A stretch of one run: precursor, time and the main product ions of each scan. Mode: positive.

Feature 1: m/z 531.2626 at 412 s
77.0478 174
263.0415 433
319.0985 714
354.9186 270
375.1740 280
431.2441 254
432.2371 264
487.2328 111
487.2954 782
488.3159 275
516.2131 116
531.2590 999

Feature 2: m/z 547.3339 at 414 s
164.9326 27
216.9526 28
234.1381 35
234.9473 34
244.0732 27
263.0326 262
263.9864 27
264.0521 116
319.1087 242
320.1117 38
375.1704 731
375.2724 34
375.3525 33
376.1694 228
377.1825 56
431.2387 254
432.2379 118
433.2452 32
449.2089 33
486.2745 39
487.2975 999
488.2082 35
488.2958 369
489.2328 41
489.3039 92
509.1878 41
509.2834 169
547.3342 70

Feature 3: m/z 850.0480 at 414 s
244.9295 123
254.9767 107
304.9048 202
405.8090 118
409.9273 90
411.9391 87
416.9244 132
451.9618 115
456.8975 109
471.9662 135
523.9372 98
531.2146 90
531.2506 123
563.9705 152
564.9406 107
585.9804 93
596.8210 146
641.5089 95
665.4161 93
675.9813 365
695.9890 149
807.8828 331
807.9298 320
808.0043 999
808.9324 115
809.0039 233
848.4465 101
850.0590 559

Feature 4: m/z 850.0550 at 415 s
231.9498 67
235.9390 61
239.0148 55
241.9513 59
245.9124 71
286.9795 53
319.9415 98
338.9875 67
350.9799 51
408.9930 70
431.2347 50
449.9423 50
541.1956 55
554.0175 57
563.9702 73
595.5481 60
675.9811 81
676.0257 50
676.9805 62
696.0451 73
807.8159 51
807.9260 99
808.0040 999
808.2393 50
808.8921 50
808.9880 169
810.0297 62
850.0432 364

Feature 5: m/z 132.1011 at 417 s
87.1041 133
90.9029 152
132.1047 999

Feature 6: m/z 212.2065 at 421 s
86.0965 584
109.0890 648
109.1029 415
110.1077 895
111.1187 480
154.0694 532
158.1011 999
172.0104 674
193.1763 584
195.0997 493

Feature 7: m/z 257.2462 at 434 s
85.1004 398
104.0777 318
131.1075 221
190.0041 999
197.1237 451
208.0051 345
222.2344 150
231.0413 513
239.2264 486

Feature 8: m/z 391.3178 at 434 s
88.0486 139
95.0861 50
133.0601 81
149.0289 69
221.2083 89
239.2358 392
240.2169 78
257.2426 170
313.2718 999
314.2826 178
331.2852 549
332.2767 105
357.1808 91

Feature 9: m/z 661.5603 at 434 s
86.0980 107
95.0903 117
97.0636 91
97.1054 81
123.1109 81
195.1033 54
221.1532 72
239.2164 102
239.2392 412
240.2430 257
257.2486 99
258.2613 62
258.8539 72
284.1594 62
312.1964 59
313.2105 320
313.2759 885
314.2718 226
315.2791 62
317.8986 83
329.0830 63
330.9618 39
331.1886 68
331.2848 999
331.4001 47
332.2925 386
369.2253 52
429.2126 171

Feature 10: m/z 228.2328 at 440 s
95.0869 400
169.1027 724
181.0969 999
183.1507 637
205.9989 562

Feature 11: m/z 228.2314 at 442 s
91.0530 476
228.2308 999

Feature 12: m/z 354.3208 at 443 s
97.1073 121
99.0610 110
107.0449 135
111.1159 158
142.8846 85
157.1105 52
215.1766 92
249.2151 92
312.2750 81
313.3002 43
329.2895 50
331.2285 144
331.3059 999
331.9290 99
332.3110 137
333.3002 38
333.3327 54
338.3132 101
349.2674 108
349.3118 110
350.3162 63
351.3280 25
354.3188 749

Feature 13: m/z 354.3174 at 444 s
99.0584 110
118.0741 138
167.9782 115
179.1476 124
199.1124 77
235.1705 90
253.2822 74
297.2005 90
311.2101 117
313.2912 489
314.2807 68
314.2949 90
329.3363 90
331.3016 906
332.1046 77
332.2950 237
336.3095 77
336.3433 61
338.0177 92
338.3393 106
339.2778 29
350.3192 162
351.0886 108
352.3420 74
352.3943 29
354.3181 999

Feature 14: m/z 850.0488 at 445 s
115.0749 135
161.0274 112
219.0995 92
233.9885 83
246.9142 69
281.8282 70
319.8829 108
327.1273 70
339.9384 143
348.9363 89
388.9950 112
411.9272 74
411.9540 67
431.9561 168
519.2112 96
543.9537 161
546.8790 94
615.9426 69
635.9575 164
657.9835 76
675.7823 81
675.9803 70
741.0756 69
807.8776 108
808.0045 999
809.0042 215
810.9056 72
850.0585 522

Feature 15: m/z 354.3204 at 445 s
78.9994 267
140.0882 198
171.1342 184
275.2320 198
313.3033 201
314.3036 146
319.2968 90
330.0009 160
331.2535 177
331.3109 489
332.2967 142
349.3025 201
349.3363 114
354.3220 999

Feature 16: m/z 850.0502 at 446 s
184.0630 171
227.9602 64
236.9196 116
236.9624 189
248.9193 79
253.0874 79
299.9194 131
318.9094 96
430.9428 90
431.9408 67
471.9422 96
472.9560 66
503.9854 62
523.9602 105
543.9550 64
551.5301 101
564.9500 71
635.8217 62
655.9750 163
675.9743 202
679.4390 64
807.8508 77
807.9297 326
807.9988 999
808.9597 217
809.0209 152
810.0316 103
850.0468 366

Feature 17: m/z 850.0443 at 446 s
153.9847 155
198.8339 104
228.9067 116
251.0858 102
256.8328 87
288.0165 87
296.9581 133
299.9255 121
319.9082 104
319.9427 241
345.9362 125
348.9957 144
379.0309 108
380.2953 91
411.8899 91
419.1769 91
543.9650 245
548.8889 95
562.7982 89
563.9141 112
585.2421 119
675.9623 163
675.9945 163
676.9797 95
693.9842 97
807.9956 999
808.9991 190
850.0506 447

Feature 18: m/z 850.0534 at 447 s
155.9901 77
236.9752 56
237.9621 103
245.8824 59
245.9252 90
247.9127 95
319.9142 59
339.9483 65
383.0920 73
391.9385 63
431.9508 79
432.9294 57
439.9829 63
451.9203 75
451.9515 69
500.9938 62
527.1859 89
543.9033 93
554.2390 66
564.9276 135
675.9775 85
706.9820 59
807.9033 138
807.9295 146
808.0047 999
808.0596 100
809.0175 73
850.0598 345

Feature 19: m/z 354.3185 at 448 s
75.0426 91
80.9517 87
97.0474 128
99.0636 93
115.0583 97
117.0778 167
147.0860 126
159.1074 93
191.1454 97
211.1721 91
239.2152 50
245.2228 59
257.0808 59
304.2715 65
313.2630 76
313.3000 217
315.1874 63
315.2579 69
321.3166 117
331.1008 54
331.2457 97
331.3004 819
332.3074 195
333.2881 134
339.3019 63
349.3248 139
350.3099 82
354.3180 999

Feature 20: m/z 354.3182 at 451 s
95.0879 79
97.0458 84
133.0884 81
145.0086 109
225.2578 76
233.1944 71
240.0842 71
306.7882 51
311.2906 66
312.8163 81
313.2904 237
314.2709 51
329.2402 81
331.3022 433
332.2940 54
334.3084 55
348.3510 38
349.3168 139
350.3203 57
350.7124 30
354.3226 999

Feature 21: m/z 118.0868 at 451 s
93.9515 107
118.0856 999

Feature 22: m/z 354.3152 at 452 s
95.0186 198
99.1239 38
129.0634 56
131.0968 324
147.0819 240
167.1268 205
246.1100 66
313.2879 320
331.2522 111
331.2953 999
332.2849 226
332.3220 230
333.3009 70
334.0189 111
349.2060 111
349.3047 111
350.3172 87
354.3172 703

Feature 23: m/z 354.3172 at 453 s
107.0101 60
111.0537 114
131.0850 172
147.0837 100
181.0081 74
230.1221 77
230.1395 67
245.2265 93
313.2898 198
315.3637 25
329.2551 112
330.0545 58
331.3018 999
331.8140 35
332.2944 506
333.2995 98
336.3255 58
349.3254 68
354.3152 636

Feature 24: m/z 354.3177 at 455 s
82.9352 60
95.0156 87
101.0395 87
113.0857 99
118.0784 108
131.0874 110
147.0916 92
149.1053 105
150.0960 87
163.0952 87
227.1809 50
250.9160 73
265.1629 73
270.9901 92
290.2881 62
293.2370 62
295.2777 80
313.2637 66
313.2971 239
315.3072 73
329.2386 97
331.3048 999
332.2669 58
332.3082 223
333.2954 60
349.3026 81
352.3162 87
354.3220 813

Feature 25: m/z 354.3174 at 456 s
94.9958 61
96.0109 124
113.0239 89
131.0869 102
142.9509 128
147.0797 115
149.0938 119
158.9089 52
225.0703 89
230.1442 78
247.2133 122
291.2158 48
295.2633 78
313.2957 387
314.3015 106
331.2455 93
331.3012 999
332.2609 74
332.3186 300
333.0735 109
333.2169 50
333.3104 82
334.9786 139
337.9588 63
349.2819 109
349.8705 67
351.3178 185
354.3183 825

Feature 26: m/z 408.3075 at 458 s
81.0162 99
122.0600 249
138.9125 201
149.0822 190
150.0965 253
164.9146 138
165.1605 142
178.1092 154
198.2402 67
198.8502 146
206.1170 205
220.1618 284
221.1584 197
222.1898 150
223.1739 142
236.1651 691
237.1628 166
248.1505 257
250.1514 118
250.1834 999
253.7427 75
266.1765 450
296.8969 138
322.8738 138
362.2882 182
389.2981 272
406.2926 103

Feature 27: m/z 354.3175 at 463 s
91.0559 132
95.0141 186
97.0329 175
111.0630 128
111.1152 74
113.0693 236
117.0751 162
123.1124 115
129.0560 182
131.0828 115
251.2855 118
313.3074 169
330.0978 95
331.0970 111
331.3035 891
332.3094 246
354.3161 999

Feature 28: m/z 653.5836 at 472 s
107.0018 86
117.0389 317
117.0715 99
118.0232 72
123.1322 58
135.0493 132
140.0282 136
230.1917 67
244.1270 58
257.2386 69
267.2590 141
297.1418 86
313.2589 53
313.2962 86
331.2852 72
369.2270 146
369.2919 48
387.3268 72
415.1773 39
440.6767 33
552.4978 48
579.5674 79
597.5583 106
598.5743 93
599.6082 72
651.8441 60
653.5863 999

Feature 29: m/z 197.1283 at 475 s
91.0567 67
119.9692 28
169.1381 61
197.1314 999

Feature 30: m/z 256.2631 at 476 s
99.0757 75
210.1644 59
240.1950 63
256.2597 999

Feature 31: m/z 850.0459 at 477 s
226.9224 73
228.9181 149
241.1225 70
250.9140 85
317.9592 71
319.9324 117
328.9432 68
341.2590 71
381.2613 92
399.9474 88
431.9534 85
432.9339 97
471.9588 81
482.9683 107
494.1850 98
501.0224 78
541.9875 73
543.9612 139
551.5074 166
552.4241 102
563.9685 142
665.3165 105
675.9762 217
736.4808 102
807.9145 92
808.0023 999
809.0001 98
850.0337 390

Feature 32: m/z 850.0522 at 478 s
225.9267 114
228.9213 85
237.9766 77
245.9365 73
247.9376 70
251.1174 82
292.9345 104
300.9352 75
317.0392 70
320.9108 75
347.9725 78
359.0121 100
381.2876 85
429.9615 70
441.9940 80
462.8615 75
469.9592 75
515.9649 68
521.2200 78
563.9487 68
586.9469 71
635.9744 87
637.3781 114
675.9854 151
807.8274 111
807.9970 999
809.0029 305
850.0598 473

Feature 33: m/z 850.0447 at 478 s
162.0355 109
236.9681 120
248.9033 122
256.9789 100
284.0799 107
292.8851 107
299.9120 118
323.2174 105
325.9767 122
382.2999 111
388.9718 113
391.9503 165
411.9042 113
429.9290 105
487.8498 102
523.9359 118
543.9225 187
543.9611 176
551.5211 165
563.9730 260
655.9694 216
675.9717 249
789.9861 156
805.3865 118
807.0760 100
807.9950 999
808.9336 154
810.0100 134

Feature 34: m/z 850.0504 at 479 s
175.9783 98
224.9538 112
225.9368 161
227.9323 159
240.1268 115
299.9287 125
318.0569 117
329.8980 108
335.9047 108
427.7589 91
431.9567 151
437.1966 85
480.0077 83
523.9576 125
543.8919 129
563.9874 89
624.7017 123
675.9467 170
675.9852 327
694.0047 159
733.9813 110
790.9895 100
793.1329 95
797.2869 108
807.8760 98
807.9985 999
809.0040 168
850.0386 503

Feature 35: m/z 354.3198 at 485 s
95.0167 53
97.0444 66
103.0191 62
111.1190 87
113.0785 87
117.0748 58
131.0477 88
131.0860 125
135.0677 58
147.0795 64
189.1167 67
223.1867 63
240.1481 53
248.8668 49
253.2949 50
293.2670 48
295.2970 68
301.2845 63
312.2851 77
313.2835 106
331.1981 57
331.2459 49
331.3023 999
332.3025 208
349.3221 81
350.3035 57
352.2523 54
354.3175 764

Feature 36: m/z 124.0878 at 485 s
117.9642 94
124.0891 999

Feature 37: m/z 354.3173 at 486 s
97.1004 74
117.0738 230
118.0716 110
127.0930 77
131.0916 132
174.1147 81
208.2201 97
226.9491 81
284.9113 79
294.2776 142
295.1639 70
295.3041 74
313.2865 107
331.1928 61
331.3060 999
332.2972 294
333.3066 74
349.3103 118
350.3291 70
354.3222 863

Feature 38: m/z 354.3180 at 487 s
95.0169 68
97.1007 70
109.0655 80
117.0685 70
127.1008 59
157.1231 68
222.0528 100
239.0932 100
270.9761 68
309.0636 52
311.2648 51
313.2940 216
314.2898 49
325.0828 86
331.2331 93
331.3032 893
332.3087 107
349.2916 63
350.3115 68
350.9937 38
352.1874 38
354.3179 999

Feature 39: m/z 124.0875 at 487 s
123.0465 183
123.0885 358
124.0895 999
124.4853 55

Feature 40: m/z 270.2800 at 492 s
158.1439 90
270.2798 999

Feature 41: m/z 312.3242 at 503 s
128.0736 979
182.0677 666
223.2050 999
237.1160 646
254.2310 744
276.1405 235

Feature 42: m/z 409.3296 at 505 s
80.9499 143
141.0937 114
250.9805 39
343.2588 52
347.1475 54
409.3337 999

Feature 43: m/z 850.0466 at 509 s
182.9935 97
184.8855 105
230.9281 105
250.9050 97
289.1864 96
290.9338 137
320.9170 85
328.9408 112
350.9761 85
357.9523 112
363.1811 101
411.9337 151
523.9498 87
543.9591 115
561.9781 87
563.9550 108
564.9261 119
566.9385 90
594.5691 87
655.9771 112
676.0005 108
807.8401 119
807.8981 94
807.9976 999
808.9976 388
809.0587 126
809.9713 121
810.9895 92

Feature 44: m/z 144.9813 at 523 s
102.0957 147
121.9666 451
122.9665 124
123.9664 120
131.9609 156
144.9833 999

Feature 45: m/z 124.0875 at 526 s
124.0613 158
124.0870 999

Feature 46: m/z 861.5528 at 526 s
149.0566 71
163.0801 78
163.1121 288
219.1782 115
267.1225 80
415.1186 155
415.1730 999
416.1843 165
471.2376 769
472.2304 158
473.2490 78
527.3003 783
528.3068 281
563.2199 84
581.2225 69
582.2474 61
583.3528 118
619.2858 192
637.2945 271
638.2990 69
639.3082 138
675.3620 140
693.3597 576
694.3613 185
731.4067 155
732.3948 98
749.4257 516
750.4205 328

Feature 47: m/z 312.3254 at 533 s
155.0700 646
210.1330 753
223.1082 538
237.1161 999
270.2808 784
310.3005 553

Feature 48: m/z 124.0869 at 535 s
106.0444 60
124.0872 999

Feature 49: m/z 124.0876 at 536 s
83.0572 47
121.9693 41
124.0872 999

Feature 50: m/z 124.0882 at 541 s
123.0830 91
124.0639 224
124.0863 999
124.4616 78

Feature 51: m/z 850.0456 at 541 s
183.1489 66
247.0100 56
248.9219 54
283.1094 56
328.9754 54
357.9440 58
359.9502 112
431.9552 154
543.9670 53
563.9632 129
583.9764 56
642.6469 55
652.8916 54
655.9580 85
675.8775 75
675.9839 171
677.0109 58
693.9818 54
695.9859 85
758.5327 61
789.8088 53
805.3278 52
807.8580 114
808.0115 999
808.9609 64
809.0052 235
809.9915 83
850.0458 340

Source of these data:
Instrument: maXis
Study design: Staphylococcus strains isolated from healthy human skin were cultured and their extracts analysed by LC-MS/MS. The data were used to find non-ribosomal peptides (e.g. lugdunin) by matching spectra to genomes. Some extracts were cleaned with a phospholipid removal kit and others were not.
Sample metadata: run type: blank
Study: Staphylococcus healthy skin isolates
Repository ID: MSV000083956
